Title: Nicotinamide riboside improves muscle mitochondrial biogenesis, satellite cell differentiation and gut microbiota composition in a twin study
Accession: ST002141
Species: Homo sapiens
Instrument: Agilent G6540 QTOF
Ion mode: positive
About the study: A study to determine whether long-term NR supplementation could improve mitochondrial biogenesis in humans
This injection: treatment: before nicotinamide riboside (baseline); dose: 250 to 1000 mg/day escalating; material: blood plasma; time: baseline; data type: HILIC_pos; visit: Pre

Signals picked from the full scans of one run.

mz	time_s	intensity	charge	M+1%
1194.821	25	1.3e6	1	81
604.385	25	1.0e5	1	36
1221.830	25	2.4e4	1	88
1192.803	25	1.9e4	1	84
1215.747	25	1.6e4	1	88
1210.816	25	8.1e3	1	71
1208.823	25	6.5e3	-	-
1200.780	25	6.4e3	-	-
663.455	26	3.2e6	1	45
515.414	26	6.9e5	1	32
532.441	26	6.3e5	1	33
707.492	26	5.8e4	1	72
1325.902	26	5.5e4	1	96
934.641	26	4.9e4	1	60
647.460	26	4.9e4	1	40
607.392	26	3.8e4	1	41
604.461	26	3.2e4	1	33
537.396	26	3.0e4	-	-
792.629	26	3.0e4	1	59
553.369	26	2.0e4	1	33
680.479	26	2.0e4	1	48
750.407	26	1.6e4	-	-
517.345	26	1.5e4	-	-
329.215	26	1.3e4	-	-
587.441	26	9.1e3	1	22
621.311	26	8.5e3	-	-
773.588	26	7.7e3	1	58
679.449	26	7.7e3	-	-
721.508	26	7.3e3	-	-
694.496	26	7.2e3	-	-
499.436	26	5.8e3	-	-
551.328	26	5.0e3	-	-
1138.757	26	3.1e3	-	-
430.377	26	6.7e4	-	-
429.373	26	4.0e4	-	-
474.314	26	3.8e4	-	-
431.179	26	3.2e4	1	29
316.122	26	2.5e4	-	-
531.408	26	2.2e4	-	-
606.336	26	1.8e4	-	-
637.306	26	1.7e4	-	-
654.333	26	1.5e4	-	-
552.431	26	1.3e4	1	46
566.414	26	1.2e4	-	-
574.315	26	1.1e4	-	-
445.369	26	9.7e3	-	-
473.319	26	7.3e3	-	-
571.448	26	5.6e3	-	-
391.287	26	3.1e3	-	-
338.343	27	5.5e5	1	23
226.181	27	3.1e5	1	14
228.196	27	2.9e5	1	14
244.191	27	1.2e5	1	15
208.170	27	4.7e4	-	-
551.425	27	2.1e4	-	-
254.212	27	1.4e4	-	-
191.143	27	1.4e4	-	-
209.154	27	1.3e4	-	-
256.228	27	1.1e4	-	-
368.316	27	1.1e4	-	-
639.190	27	1.0e4	-	-
714.370	27	1.0e4	-	-
1000.789	27	9.8e3	1	60
369.351	27	8.9e3	-	-
173.132	27	8.2e3	-	-
214.181	27	8.0e3	-	-
242.176	27	7.5e3	-	-
582.476	27	6.5e3	1	47
399.250	27	6.4e3	-	-
211.170	27	6.4e3	-	-
193.159	27	6.3e3	-	-
357.185	27	6.0e3	-	-
366.373	27	4.9e3	-	-
175.148	27	4.7e3	-	-
718.403	27	4.0e3	-	-
267.172	27	2.8e3	-	-
568.298	27	2.2e6	1	27
585.272	27	1.2e6	1	34
584.264	27	1.6e5	-	-
640.319	27	1.2e5	1	29
281.248	27	1.2e5	1	17
312.160	27	8.1e4	1	21
299.140	27	7.9e4	1	18
577.483	27	7.8e4	1	38
816.424	27	6.7e4	1	37
392.192	27	5.7e4	1	19
299.258	27	5.5e4	1	18
575.467	27	4.2e4	1	40
622.309	27	4.0e4	1	37
334.179	27	4.0e4	1	18
579.498	27	3.9e4	1	36
595.494	27	3.9e4	1	35
593.478	27	3.2e4	1	33
279.232	27	2.5e4	1	19
336.326	27	2.3e4	1	22
561.488	27	2.2e4	1	40
177.055	27	1.7e4	-	-
619.492	27	1.5e4	1	41
380.337	27	1.5e4	1	28
297.243	27	1.5e4	1	22
591.462	27	1.4e4	1	40
223.097	27	1.4e4	-	-
597.508	27	1.4e4	1	38
581.241	27	1.4e4	-	-
595.308	27	1.3e4	-	-
352.321	27	1.2e4	-	-
583.256	27	1.2e4	-	-
354.337	27	1.2e4	-	-
635.466	27	1.2e4	-	-
436.219	27	1.1e4	-	-
452.394	27	9.9e3	-	-
1223.454	27	9.1e3	-	-
554.442	27	8.9e3	-	-
263.237	27	8.8e3	-	-
610.503	27	7.9e3	-	-
524.273	27	7.5e3	-	-
464.213	27	7.4e3	-	-
557.455	27	7.4e3	-	-
408.368	27	7.2e3	-	-
549.451	27	7.2e3	-	-
617.474	27	7.1e3	1	37
419.280	27	7.0e3	-	-
386.218	27	5.9e3	-	-
639.530	27	5.9e3	-	-
611.501	27	5.6e3	-	-
350.324	27	5.4e3	-	-
589.447	27	5.0e3	-	-
315.253	27	4.8e3	-	-
149.023	27	4.7e3	-	-
99.044	27	4.5e3	-	-
567.462	27	4.4e3	-	-
405.372	27	4.3e3	-	-
609.476	27	4.1e3	-	-
621.513	27	3.8e3	-	-
503.408	27	3.7e3	-	-
395.357	27	2.9e3	-	-
477.392	27	2.7e3	-	-
286.144	28	8.6e5	1	18
320.171	28	6.5e4	1	14
198.186	28	5.1e4	1	12
567.364	28	3.5e4	-	-
617.356	28	3.3e4	1	35
424.364	28	2.3e4	1	24
468.390	28	2.1e4	1	40
521.420	28	2.0e4	1	35
295.227	28	1.1e4	-	-
641.546	28	1.0e4	1	37
201.055	28	9.9e3	-	-
496.419	28	8.4e3	1	39
519.405	28	8.1e3	1	42
523.435	28	7.4e3	-	-
249.206	28	5.9e3	-	-
225.185	28	5.8e3	-	-
539.431	28	5.8e3	-	-
556.296	28	5.5e3	-	-
158.154	28	5.4e3	-	-
496.274	28	5.2e3	-	-
444.333	28	4.9e3	-	-
417.228	28	4.8e3	-	-
277.216	28	4.6e3	-	-
493.388	28	4.6e3	-	-
535.401	28	4.4e3	-	-
313.238	28	4.4e3	-	-
491.373	28	4.3e3	-	-
363.311	28	4.2e3	-	-
315.194	28	4.2e3	-	-
465.357	28	4.0e3	1	44
253.216	28	3.8e3	-	-
533.387	28	3.4e3	-	-
239.163	28	3.1e3	-	-
463.338	28	3.1e3	-	-
243.197	28	3.0e3	-	-
415.211	29	2.1e4	-	-
472.290	29	1.7e4	-	-
512.415	29	1.5e4	1	29
272.128	29	1.4e4	-	-
315.134	29	1.1e4	-	-
556.443	29	1.1e4	-	-
183.078	29	8.3e3	-	-
324.202	29	8.1e3	-	-
239.128	29	7.6e3	-	-
331.130	29	7.0e3	-	-
600.468	29	5.1e3	-	-
163.075	29	4.9e3	-	-
564.168	29	4.1e3	-	-
672.378	29	3.9e3	-	-
417.336	29	3.2e3	-	-
217.162	29	3.0e3	-	-
571.454	29	2.7e3	-	-
207.160	29	1.4e5	-	-
387.194	29	1.3e5	1	21
329.233	29	2.6e4	-	-
224.186	29	2.6e4	-	-
200.165	29	1.9e4	-	-
431.315	29	1.8e4	1	29
131.107	29	1.7e4	-	-
73.065	29	1.1e4	-	-
198.149	29	7.7e3	-	-
311.222	29	4.6e3	-	-
109.101	29	4.2e3	-	-
